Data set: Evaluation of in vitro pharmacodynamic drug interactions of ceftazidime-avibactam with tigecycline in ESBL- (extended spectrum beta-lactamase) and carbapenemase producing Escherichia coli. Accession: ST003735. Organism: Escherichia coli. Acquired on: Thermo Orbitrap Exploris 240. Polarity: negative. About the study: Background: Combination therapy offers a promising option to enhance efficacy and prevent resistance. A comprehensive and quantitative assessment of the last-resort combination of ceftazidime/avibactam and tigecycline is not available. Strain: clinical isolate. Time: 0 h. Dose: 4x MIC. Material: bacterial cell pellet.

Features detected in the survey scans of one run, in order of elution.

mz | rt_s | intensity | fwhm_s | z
158.1270 | 75 | 1.3e6 | 6 | -
145.0522 | 75 | 1.0e6 | 3 | -
146.0726 | 76 | 2.4e5 | 6 | -
123.0678 | 76 | 9.4e4 | 11 | -
731.5062 | 76 | 9.0e4 | 10 | -
109.0409 | 76 | 1.8e6 | 4 | -
91.0303 | 76 | 1.6e6 | 3 | -
133.0522 | 76 | 1.6e6 | 3 | -
116.9287 | 76 | 1.5e6 | 3 | -
92.0255 | 76 | 1.4e6 | 3 | -
132.0569 | 76 | 1.1e6 | 4 | -
131.0365 | 76 | 1.1e6 | 3 | -
124.0518 | 76 | 1.1e6 | 3 | -
97.0409 | 76 | 1.1e6 | 4 | -
120.0569 | 76 | 1.1e6 | 3 | -
118.0412 | 76 | 1.1e6 | 3 | -
130.0413 | 76 | 9.7e5 | 3 | -
121.0522 | 76 | 8.9e5 | 3 | -
163.0628 | 76 | 8.1e5 | 3 | 1
147.0679 | 76 | 6.7e5 | 3 | -
82.0412 | 76 | 6.4e5 | 3 | -
136.0518 | 76 | 5.8e5 | 4 | -
134.0362 | 76 | 5.4e5 | 3 | -
82.0299 | 76 | 5.3e5 | 4 | -
122.0362 | 76 | 5.2e5 | 3 | -
65.9986 | 76 | 5.2e5 | 3 | -
105.0460 | 76 | 4.9e5 | 3 | -
148.0519 | 76 | 4.8e5 | 4 | -
110.0361 | 76 | 4.5e5 | 3 | -
138.0675 | 76 | 4.1e5 | 6 | -
123.0566 | 76 | 4.1e5 | 3 | -
96.0569 | 76 | 3.8e5 | 6 | -
150.0675 | 76 | 3.6e5 | 4 | -
161.0835 | 76 | 3.2e5 | 4 | -
116.0256 | 76 | 3.1e5 | 3 | -
134.0726 | 76 | 2.9e5 | 4 | -
177.0784 | 76 | 2.6e5 | 3 | -
162.0675 | 76 | 2.3e5 | 4 | -
253.1116 | 76 | 1.8e5 | 4 | -
81.0459 | 76 | 1.7e5 | 4 | -
165.0784 | 76 | 1.6e5 | 4 | -
80.0255 | 76 | 1.6e5 | 16 | -
121.0409 | 76 | 1.3e5 | 18 | -
154.9476 | 76 | 1.2e5 | 10 | -
191.0942 | 76 | 1.1e5 | 6 | -
178.0625 | 76 | 1.1e5 | 5 | -
115.0515 | 76 | 1.1e5 | 16 | -
201.0784 | 76 | 9.4e4 | 6 | -
170.0475 | 76 | 8.9e4 | 4 | -
94.9807 | 77 | 3.8e5 | 18 | -
293.1802 | 77 | 2.1e5 | 4 | -
76.2760 | 77 | 1.0e5 | 4 | -
221.0309 | 77 | 8.5e4 | 8 | -
265.1482 | 78 | 8.6e5 | 20 | -
172.9582 | 78 | 4.5e5 | 9 | -
686.9723 | 78 | 4.3e5 | 19 | -
100.9338 | 78 | 3.9e5 | 14 | -
79.6146 | 78 | 3.7e5 | 4 | -
76.6115 | 78 | 3.3e5 | 9 | -
309.1750 | 78 | 1.9e5 | 7 | -
688.5252 | 78 | 1.5e5 | 6 | -
82.5052 | 78 | 1.0e5 | 8 | -
79.5021 | 78 | 9.9e4 | 11 | -
249.1499 | 78 | 9.1e4 | 13 | -
119.0172 | 78 | 7.3e5 | 15 | -
179.0384 | 78 | 4.5e5 | 15 | -
196.9946 | 78 | 2.7e5 | 10 | -
83.0585 | 78 | 2.3e5 | 4 | -
256.9614 | 78 | 1.8e5 | 9 | -
353.2011 | 78 | 1.8e5 | 16 | -
688.5312 | 78 | 1.7e5 | 8 | -
633.4328 | 78 | 1.5e5 | 9 | -
292.8918 | 78 | 1.1e5 | 6 | -
79.7260 | 78 | 1.0e5 | 17 | -
73.6093 | 78 | 9.9e4 | 5 | -
136.8634 | 78 | 9.0e4 | 6 | -
327.1913 | 78 | 8.5e4 | 11 | -
112.0170 | 78 | 8.1e4 | 6 | -
208.9348 | 78 | 7.9e4 | 4 | -
106.0382 | 79 | 1.3e5 | 5 | -
397.2274 | 79 | 1.3e5 | 19 | -
694.9700 | 79 | 9.6e4 | 6 | -
107.0446 | 79 | 1.8e6 | 2 | -
133.0522 | 79 | 1.4e6 | 2 | -
131.0365 | 79 | 1.1e6 | 2 | -
118.0413 | 79 | 9.1e5 | 2 | -
130.0413 | 79 | 7.8e5 | 2 | -
147.0679 | 79 | 7.1e5 | 2 | -
99.0202 | 79 | 6.2e5 | 2 | -
84.0286 | 79 | 3.3e5 | 2 | -
232.9250 | 79 | 2.5e5 | 8 | -
730.5036 | 79 | 1.9e5 | 10 | -
86.0248 | 79 | 1.5e5 | 19 | -
379.2530 | 79 | 1.3e5 | 9 | -
707.9782 | 79 | 1.1e5 | 7 | -
353.2168 | 79 | 1.0e5 | 21 | -
206.9601 | 79 | 8.4e4 | 7 | -
229.1560 | 80 | 2.1e5 | 12 | -
319.2316 | 80 | 1.4e5 | 13 | -
156.0016 | 80 | 1.3e5 | 21 | -
680.4529 | 80 | 1.1e5 | 11 | -
298.1299 | 80 | 1.1e5 | 17 | -
207.0124 | 80 | 9.0e4 | 5 | -
116.9287 | 81 | 1.9e6 | 6 | -
690.5072 | 81 | 1.3e6 | 9 | -
166.0546 | 81 | 3.2e5 | 20 | -
130.9444 | 81 | 3.0e5 | 13 | -
715.0038 | 81 | 1.9e5 | 4 | -
351.2216 | 81 | 1.8e5 | 11 | -
219.1030 | 81 | 1.3e5 | 5 | -
337.2060 | 81 | 1.2e5 | 15 | -
826.5271 | 81 | 1.1e5 | 8 | -
266.1516 | 81 | 1.1e5 | 21 | -
674.9706 | 81 | 9.5e4 | 10 | -
155.0020 | 81 | 2.2e6 | 3 | -
98.0249 | 81 | 3.3e5 | 4 | -
298.0250 | 81 | 8.1e4 | 7 | -
143.1082 | 82 | 2.2e6 | 3 | 1
68.0143 | 82 | 8.2e5 | 12 | -
160.0631 | 82 | 1.8e5 | 17 | -
328.1690 | 82 | 1.4e5 | 16 | -
96.0092 | 82 | 1.3e5 | 22 | -
182.0476 | 82 | 9.6e4 | 8 | -
123.0202 | 82 | 8.8e4 | 17 | -
107.0446 | 83 | 1.2e6 | 4 | -
79.9439 | 83 | 4.3e5 | 7 | -
341.1965 | 83 | 1.4e5 | 8 | -
680.9548 | 83 | 1.2e5 | 12 | 2
84.0092 | 83 | 9.7e4 | 9 | -
61.0182 | 83 | 1.9e6 | 6 | -
673.4619 | 83 | 5.0e5 | 16 | 2
305.2160 | 83 | 3.4e5 | 14 | -
693.9624 | 83 | 1.1e5 | 10 | -
721.4944 | 84 | 1.2e6 | 8 | -
700.9882 | 84 | 4.8e5 | 17 | -
298.1566 | 84 | 2.9e5 | 12 | -
299.2595 | 84 | 1.5e5 | 11 | -
694.9697 | 84 | 1.3e5 | 6 | -
770.4951 | 84 | 1.2e5 | 12 | 1
299.1492 | 84 | 9.6e4 | 9 | -
162.9827 | 85 | 1.1e5 | 13 | -
212.8350 | 85 | 1.1e5 | 13 | -
60.0174 | 85 | 2.4e6 | 3 | -
91.0303 | 85 | 1.7e6 | 9 | 1
133.0522 | 85 | 1.6e6 | 9 | -
130.0413 | 85 | 1.1e6 | 3 | 1
124.0518 | 85 | 1.0e6 | 5 | -
120.0569 | 85 | 9.9e5 | 9 | -
186.0788 | 85 | 9.6e5 | 12 | -
132.0569 | 85 | 9.5e5 | 9 | -
121.0522 | 85 | 9.0e5 | 5 | -
118.0413 | 85 | 9.0e5 | 6 | -
157.0522 | 85 | 8.7e5 | 13 | -
147.0679 | 85 | 7.7e5 | 9 | -
159.0679 | 85 | 6.6e5 | 11 | -
82.0412 | 85 | 6.0e5 | 11 | -
134.0362 | 85 | 4.8e5 | 9 | -
105.0460 | 85 | 4.2e5 | 9 | -
95.0252 | 85 | 3.8e5 | 11 | -
148.0519 | 85 | 3.7e5 | 9 | -
161.0835 | 85 | 3.2e5 | 10 | -
134.0600 | 85 | 3.1e5 | 6 | -
138.0675 | 85 | 2.9e5 | 9 | -
135.0678 | 85 | 2.7e5 | 9 | -
149.0471 | 85 | 2.5e5 | 9 | -
117.9289 | 85 | 2.3e5 | 20 | -
108.0569 | 85 | 2.1e5 | 9 | -
263.1291 | 85 | 1.9e5 | 8 | -
162.0788 | 85 | 1.8e5 | 8 | -
121.0291 | 85 | 1.4e5 | 10 | -
146.0474 | 85 | 1.3e5 | 13 | -
172.0712 | 85 | 9.9e4 | 4 | -
337.1849 | 85 | 8.1e4 | 8 | -
763.5385 | 85 | 8.0e4 | 6 | -
297.1533 | 86 | 1.8e6 | 11 | -
83.0585 | 86 | 4.2e5 | 9 | -
687.9803 | 86 | 4.1e5 | 18 | -
271.2282 | 86 | 3.6e5 | 13 | -
96.0568 | 86 | 3.2e5 | 6 | -
173.0835 | 86 | 3.0e5 | 15 | -
150.0675 | 86 | 2.9e5 | 9 | -
297.2438 | 86 | 2.9e5 | 9 | 1
144.0570 | 86 | 2.7e5 | 6 | -
169.1237 | 86 | 1.8e5 | 4 | -
148.0631 | 86 | 1.4e5 | 12 | -
646.4378 | 86 | 1.2e5 | 14 | -
156.9988 | 86 | 1.2e5 | 10 | -
94.0412 | 86 | 9.1e4 | 17 | -
257.2126 | 86 | 8.9e4 | 3 | -
236.1057 | 86 | 1.7e6 | 8 | 1
221.1549 | 86 | 1.4e6 | 8 | 1
309.1708 | 86 | 1.3e6 | 8 | -
201.1135 | 86 | 3.9e5 | 4 | -
291.2003 | 86 | 3.7e5 | 12 | -
220.1466 | 86 | 3.1e5 | 8 | -
587.3593 | 86 | 2.4e5 | 6 | 1
701.9953 | 86 | 1.9e5 | 11 | -
197.1550 | 86 | 1.4e5 | 6 | -
660.9554 | 86 | 1.2e5 | 13 | -
356.1722 | 86 | 1.2e5 | 6 | -
